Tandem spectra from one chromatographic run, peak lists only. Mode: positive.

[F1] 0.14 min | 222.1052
164.9831:100;
146.9717:43;
109.9512:36;
163.9856:34;
110.9478:34;
128.9608:32;
127.9625:23;
145.9726:20;
117.9775:16;
118.9735:16;
99.9658:15;
162.9872:14;
219.9774:12;
129.9599:11;
182.9947:11;
153.0023:10;
156.9605:10;
153.9990:10;
202.9634:10;
100.9615:9;
83.9533:9;
135.9873:9

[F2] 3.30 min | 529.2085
321.1219:100;
136.0653:48;
322.1194:47;
484.1846:44;
277.1306:35;
263.1126:27;
248.1043:25;
265.1295:25;
338.1477:25;
122.0488:23;
485.1952:22;
260.0943:19;
303.1070:19;
137.0722:19;
176.0979:17;
376.0803:17;
332.0856:17;
134.0521:16;
239.1598:16;
423.1416:16;
483.1948:16;
456.1747:16

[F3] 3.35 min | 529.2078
321.1204:100;
136.0661:30;
322.1225:29;
277.1299:25;
338.1437:18;
484.1877:16;
292.1398:13;
265.1256:12;
260.0999:11;
248.1022:11;
263.1127:10;
466.1806:9;
323.1246:7;
512.1741:7;
91.0433:6;
258.0856:6;
456.1857:6;
421.1607:6;
495.1622:6;
366.1479:6;
485.1921:6;
439.1584:6

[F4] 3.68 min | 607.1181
321.1200:100;
338.1453:30;
322.1222:28;
248.1024:26;
265.1295:23;
292.1381:16;
277.1297:14;
293.1347:13;
146.0480:12;
260.1040:12;
563.0930:12;
564.0922:12;
51.9548:12;
77.0042:12;
181.0735:12;
165.0183:11;
263.1104:11;
401.0455:11;
321.1747:10;
151.0098:10;
273.9813:10;
605.2671:10

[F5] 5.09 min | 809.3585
350.0372:100;
368.0475:52;
262.2506:37;
512.0933:27;
280.2549:22;
351.0425:17;
370.0490:16;
647.3100:16;
530.1019:16;
792.3566:16;
119.0778:13;
629.2971:13;
271.0932:13;
264.2633:12;
491.1490:11;
601.1025:11;
198.8565:11;
612.2855:10;
403.2436:10;
167.0342:10;
345.2398:10;
582.8019:10

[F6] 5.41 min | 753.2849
695.3247:100;
696.3270:31;
697.3377:17;
414.1707:16;
533.2678:14;
197.0916:11;
711.2693:11;
461.1013:9;
699.3544:9;
456.1003:9;
289.1439:9;
388.2118:9;
428.6591:9;
415.1728:9;
280.0392:8;
698.3420:8;
391.0606:8;
488.9182:8;
151.9960:8;
439.0268:8;
458.9193:8;
717.3049:8

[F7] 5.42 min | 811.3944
811.3950:100;
695.3176:54;
325.1143:20;
697.3349:19;
303.2429:19;
180.8996:13;
147.0443:13;
512.6129:13;
520.3334:13;
326.1062:12;
743.3635:12;
97.0151:12;
498.4494:12;
211.1918:12;
477.0869:12;
286.2400:11;
698.3629:11;
508.8796:11;
146.0408:11;
285.2393:11;
437.2125:11;
163.0507:11

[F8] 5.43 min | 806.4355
303.2463:100;
163.0503:79;
285.2337:66;
304.2546:26;
349.2330:26;
325.1070:20;
477.0885:19;
287.8742:18;
119.0713:18;
212.2090:17;
165.0540:17;
274.9626:17;
164.0545:16;
211.2011:16;
695.3156:16;
215.0079:15;
234.1929:15;
267.0238:15;
769.2348:15;
164.0747:14;
460.9953:14;
462.2424:14

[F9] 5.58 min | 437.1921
437.1938:100;
293.1092:18;
185.0816:15;
295.0933:14;
251.0856:13;
400.2024:13;
167.9890:13;
70.0651:12;
271.1132:12;
377.1413:12;
263.1273:12;
107.0721:11;
188.1012:11;
267.1183:11;
329.0786:10;
434.8719:10;
201.0428:10;
303.1071:9;
237.1413:9;
298.9201:9;
145.0600:8;
190.8458:8

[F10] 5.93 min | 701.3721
701.3712:100;
383.2239:20;
539.3289:19;
265.2362:18;
415.1646:15;
245.2266:13;
495.0114:13;
363.2423:12;
359.1733:12;
433.1301:12;
369.1461:11;
341.8721:11;
408.1347:11;
435.1409:11;
337.2657:11;
338.2747:10;
355.0411:10;
196.0575:10;
92.0267:10;
263.2399:10;
360.2214:10;
540.3217:10

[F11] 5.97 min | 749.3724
749.3691:100;
587.3110:14;
347.0873:9;
213.1610:9;
91.0395:8;
493.1028:8;
293.2213:8;
359.2111:8;
183.1042:7;
383.1640:7;
131.0736:7;
432.7135:7;
96.0775:7;
605.1155:7;
359.9726:7;
361.0407:7;
225.1464:6;
136.1154:6;
226.1677:6;
420.2757:6;
526.1539:6;
568.3141:6

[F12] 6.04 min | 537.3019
537.3054:100;
93.0596:15;
487.0567:14;
107.0741:13;
123.0679:13;
201.0099:13;
280.7285:13;
236.0466:12;
463.2864:12;
197.0388:12;
337.1110:12;
472.1770:12;
308.7537:11;
313.1459:11;
119.0736:11;
249.1239:11;
187.0774:11;
331.1373:11;
407.8661:11;
108.8486:11;
141.0723:11;
306.7658:11

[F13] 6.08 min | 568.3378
184.0663:100;
243.2808:15;
86.0861:15;
185.0950:13;
124.9908:12;
134.1119:11;
142.9320:11;
181.1164:11;
174.0094:11;
332.1435:11;
361.2788:10;
475.1187:9;
79.0378:9;
213.1581:9;
242.2820:9;
175.1389:9;
185.0644:9;
333.1841:9;
146.9732:9;
437.1962:9;
350.1738:8;
383.2108:8

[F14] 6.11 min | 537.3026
537.3029:100;
104.0956:10;
132.0907:9;
477.2697:6;
173.1266:4;
201.1590:4;
333.6955:4;
92.0438:4;
349.9205:4;
375.2583:4;
99.0683:4;
432.2139:4;
173.0873:3;
275.0350:3;
69.0518:3;
124.9295:3;
217.1293:3;
168.0712:3;
464.5487:3;
179.1604:3;
375.1590:3;
179.1259:3

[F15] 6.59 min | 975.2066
504.3423:100;
482.3594:87;
505.3452:33;
483.3618:33;
104.0949:28;
963.7074:23;
964.7302:17;
506.3485:16;
156.9722:13;
965.7354:13;
564.3873:12;
385.2016:12;
595.3652:11;
484.3607:11;
504.4307:11;
561.2701:11;
487.0604:11;
506.4162:11;
330.1031:10;
507.3337:10;
628.4806:10;
505.3811:10

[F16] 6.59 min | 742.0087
504.3404:100;
505.3435:32;
445.2645:15;
496.3714:14;
502.3402:9;
631.3246:9;
623.2390:9;
502.5764:8;
269.7463:8;
415.2333:8;
104.0947:8;
461.2301:8;
506.3500:8;
423.9799:7;
501.3252:7;
393.3043:7;
461.2642:7;
741.9983:7;
409.0387:7;
427.2271:6;
447.2847:6;
305.1833:6

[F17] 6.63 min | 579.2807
353.2623:100;
301.1346:64;
354.2654:32;
302.1407:15;
230.9878:15;
314.2740:13;
249.0007:13;
239.2322:11;
459.1571:10;
133.0157:9;
115.0276:9;
259.2393:9;
141.0154:9;
353.3299:8;
123.1117:8;
169.0906:8;
313.7224:8;
304.1386:8;
355.2780:8;
479.8307:8;
313.2650:7;
69.9568:7

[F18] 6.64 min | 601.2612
601.2623:100;
445.2792:32;
301.1421:32;
504.3527:16;
595.2288:15;
241.1402:15;
426.8126:14;
344.2466:14;
508.2828:14;
583.7181:14;
207.9941:13;
581.3145:13;
168.0633:13;
104.0974:13;
270.9784:13;
400.2650:13;
319.1433:12;
543.0066:12;
147.1068:12;
270.1544:12;
527.2526:12;
195.0065:12

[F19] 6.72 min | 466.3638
150.0586:100;
168.0710:95;
466.3671:31;
448.3464:11;
151.0618:11;
108.9932:10;
224.0948:9;
463.2991:8;
155.0070:8;
419.1804:8;
104.0936:7;
199.1427:7;
429.2151:7;
437.1879:7;
57.0143:7;
124.0778:7;
140.0611:7;
169.0749:6;
186.9523:6;
293.0989:6;
426.2181:6;
235.1250:6

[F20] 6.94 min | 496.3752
184.0648:100;
104.0947:94;
496.3716:34;
405.2312:33;
445.1769:30;
86.0820:27;
124.9915:24;
166.0543:21;
494.3543:21;
185.0683:20;
151.0060:16;
179.0676:15;
340.1948:14;
105.1001:14;
393.0407:14;
181.0214:13;
225.0988:12;
182.0300:12;
494.2912:12;
224.0918:12;
293.2079:12;
354.3002:12

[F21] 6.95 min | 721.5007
371.2528:100;
389.2650:53;
372.2567:52;
355.2226:35;
390.2659:24;
356.2244:13;
355.2734:6;
391.2709:5;
373.2616:5;
276.0848:4;
155.0703:4;
389.3392:4;
194.1057:3;
303.2559:3;
307.1559:3;
353.4102:3;
489.2174:3;
351.3243:3;
289.9898:3

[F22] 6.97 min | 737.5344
371.2534:100;
389.2648:87;
372.2603:26;
393.2363:14;
390.2688:12;
371.1633:7;
387.2195:7;
394.2372:7;
391.2644:6;
371.2127:5;
405.2286:5;
388.2217:5;
249.0267:4;
371.3030:4;
584.3732:4;
360.7806:4;
386.2447:4;
315.8818:3;
372.0628:3;
374.1747:3;
665.1566:3;
373.2682:3

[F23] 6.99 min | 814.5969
349.2714:100;
466.3304:84;
350.2755:37;
467.3314:31;
312.3191:24;
448.3128:20;
488.3092:16;
351.2730:12;
489.3141:11;
154.9962:11;
511.3096:11;
468.3425:11;
224.1397:11;
179.1316:10;
295.3158:10;
467.0641:10;
525.4483:10;
374.2749:9;
198.0424:9;
349.1298:9;
365.1094:9;
447.2778:9

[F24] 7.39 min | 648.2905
473.2992:100;
347.1925:71;
104.0958:46;
532.3684:43;
533.3755:22;
474.2951:19;
285.1660:15;
401.2691:15;
86.0837:14;
263.0501:14;
273.0972:14;
244.9435:14;
149.0159:13;
523.2360:13;
630.3270:13;
239.1077:12;
187.0096:12;
231.1399:12;
217.2587:12;
150.1221:12;
347.2564:11;
386.7450:11

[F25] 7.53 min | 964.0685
553.3290:100;
653.3400:93;
337.0996:92;
554.3367:33;
654.3487:18;
535.3245:17;
335.2527:16;
338.1032:16;
613.3491:15;
225.1673:14;
655.3597:14;
149.0545:13;
614.3491:13;
532.3874:13;
240.9893:12;
335.1827:12;
635.3318:12;
313.1950:12;
728.2660:12;
404.2687:11;
632.3841:11;
365.1849:11

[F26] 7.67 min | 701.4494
373.2090:100;
374.2156:32;
371.2154:10;
393.0877:8;
80.9369:8;
605.3161:7;
371.1495:7;
314.9988:6;
623.1053:6;
371.1880:6;
375.2152:6;
386.2169:6;
618.2965:6;
325.2848:6;
372.1851:6;
168.0326:6;
370.9550:6;
223.1434:6;
375.2502:6;
224.8870:6;
369.1995:6;
315.1823:6

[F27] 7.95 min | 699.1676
697.1610:100;
699.1650:84;
544.2079:16;
260.8041:15;
324.2030:14;
653.1694:14;
300.0999:13;
338.0860:13;
637.1367:13;
167.0677:13;
318.2708:13;
503.3079:13;
369.9412:13;
312.7659:12;
685.1445:12;
545.7533:12;
184.9706:12;
235.0427:12;
558.2135:12;
639.1547:12;
193.1099:12;
310.9615:12

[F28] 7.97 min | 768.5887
184.0666:100;
768.5845:15;
369.7822:15;
705.6985:14;
446.6734:13;
126.9958:13;
364.8188:13;
392.6978:13;
428.7006:13;
237.1810:12;
211.1025:12;
96.9036:12;
546.6301:12;
526.6149:11;
147.0445:11;
515.7326:11;
430.6846:11;
211.0418:11;
703.1133:11;
232.0624:10;
547.2126:10;
717.6620:10

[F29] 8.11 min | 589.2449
589.2441:100;
529.2213:15;
485.2304:10;
530.2270:7;
532.2433:6;
196.8603:5;
531.2342:5;
471.2105:4;
587.2282:4;
487.2340:4;
585.3442:4;
489.2441:4;
500.2226:3;
529.4794:3;
565.2812:3;
505.2209:3;
459.2238:3;
513.2292:3;
321.1538:3;
428.2812:3;
470.2127:3;
463.3680:3

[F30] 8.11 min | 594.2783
594.2778:100;
533.2560:40;
592.2617:37;
534.2545:32;
590.2360:30;
591.2555:28;
487.2393:20;
548.1853:20;
505.2156:19;
272.9461:19;
535.2664:17;
565.1064:17;
265.8820:16;
488.2729:16;
575.3406:16;
271.2737:15;
492.1989:15;
351.2351:15;
506.2149:15;
564.2261:15;
140.9803:14;
190.0119:14

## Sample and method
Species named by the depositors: Porites
Acquired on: maXis
Sample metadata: method: maXis QTOF
Data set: Coral Interface Metabolomics
